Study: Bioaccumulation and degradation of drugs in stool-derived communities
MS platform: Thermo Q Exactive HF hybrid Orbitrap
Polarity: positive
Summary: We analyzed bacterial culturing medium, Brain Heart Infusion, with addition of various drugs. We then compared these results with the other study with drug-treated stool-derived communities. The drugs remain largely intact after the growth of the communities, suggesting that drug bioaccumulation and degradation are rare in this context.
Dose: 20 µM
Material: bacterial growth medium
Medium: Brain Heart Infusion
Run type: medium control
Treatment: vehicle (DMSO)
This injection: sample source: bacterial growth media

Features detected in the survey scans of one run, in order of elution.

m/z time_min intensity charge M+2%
251.1758 1.74 4.3e5 - -
230.1441 1.75 4.1e6 - -
116.1435 1.75 2.5e6 - -
100.1124 1.75 2.0e6 - -
435.0821 1.75 1.7e6 - -
589.1200 1.75 1.5e6 1 -
201.0870 1.75 1.0e6 - -
296.0328 1.75 9.1e5 - -
186.1237 1.75 8.2e5 - -
635.1612 1.75 6.9e5 - -
130.0501 1.75 4.4e5 - -
113.7259 1.76 1.6e6 - -
269.1860 1.76 8.4e5 - -
213.9909 1.76 7.8e5 - -
156.1384 1.76 5.4e5 - -
440.1085 1.76 1.3e6 - -
255.0174 1.76 1.3e6 - -
195.1606 1.76 9.9e5 - -
104.0706 1.76 9.7e5 - -
327.0498 1.76 8.2e5 - -
197.1399 1.76 5.1e5 - -
92.0373 1.77 4.7e5 - -
136.0482 1.78 1.3e6 - -
180.1018 1.78 4.2e5 - -
104.0989 1.78 2.9e6 - -
106.0689 1.78 2.9e6 - -
292.1292 1.78 9.1e5 - -
261.1446 1.78 9.0e5 - -
89.0424 1.79 3.7e6 - -
102.0916 1.79 3.4e6 - -
312.1918 1.79 2.0e6 - -
127.0868 1.79 1.1e6 - -
170.1290 1.79 5.1e5 - -
106.1139 1.80 3.1e6 - -
200.9959 1.80 7.0e5 - -
246.1699 1.80 5.7e5 - -
81.0339 1.80 2.7e6 - -
181.9883 1.80 6.9e5 - -
195.1130 1.80 6.8e5 - -
148.1139 1.80 6.2e5 - -
247.1190 1.80 6.1e5 - -
85.0846 1.80 5.4e5 - -
60.0814 1.81 2.0e6 - -
216.0855 1.81 1.9e6 - -
188.1281 1.82 3.8e6 - -
104.4053 1.82 3.7e6 - -
103.8104 1.82 3.4e6 - -
207.2068 1.82 3.3e6 - -
104.4074 1.82 2.0e6 - -
103.8083 1.82 1.9e6 - -
112.0871 1.82 9.2e5 - -
175.1192 1.83 6.7e5 - -
251.1755 1.83 1.8e6 - -
328.9154 1.83 8.0e5 - -
89.1158 1.83 7.0e5 - -
284.0329 1.83 6.1e5 - -
147.1128 1.83 6.0e5 - -
273.1446 1.83 5.8e5 - -
72.0813 1.84 3.9e6 - -
156.1020 1.84 1.1e6 - -
187.0864 1.84 7.8e5 - -
139.1231 1.84 7.1e5 - -
202.1227 1.84 6.3e5 - -
311.1059 1.84 6.0e5 - -
85.0764 1.85 3.7e6 - -
285.1598 1.85 1.3e6 - -
212.0918 1.85 4.5e5 - -
370.1973 1.85 3.8e5 - -
747.3714 1.86 2.6e6 1 -
186.0761 1.86 2.5e6 - -
214.1185 1.86 2.4e6 - -
180.1019 1.86 1.9e6 - -
208.1809 1.86 1.2e6 - -
390.1760 1.86 1.1e6 - -
126.0551 1.86 7.9e5 - -
275.1392 1.86 6.2e5 - -
224.0118 1.86 5.6e5 - -
104.0709 1.86 5.2e5 - -
98.0716 1.86 4.8e5 - -
128.0820 1.86 4.8e5 - -
151.0866 1.86 4.4e5 - -
217.0642 1.86 4.2e5 - -
247.1443 1.86 4.2e5 - -
193.1085 1.86 4.1e5 - -
213.1598 1.86 3.4e5 - -
156.0768 1.86 4.4e6 - -
230.1024 1.86 4.2e6 1 -
90.0553 1.86 3.2e6 - -
272.1282 1.86 7.7e5 - -
221.1285 1.86 6.7e5 - -
170.0924 1.86 6.0e5 - -
272.1606 1.86 4.3e5 - -
243.1453 1.86 4.0e5 - -
164.0820 1.86 3.7e5 - -
197.1285 1.87 3.9e6 1 -
158.0925 1.87 1.9e6 - -
114.0916 1.87 1.2e6 - -
182.0812 1.87 9.7e5 - -
469.2659 1.87 7.1e5 - -
313.2121 1.87 6.1e5 - -
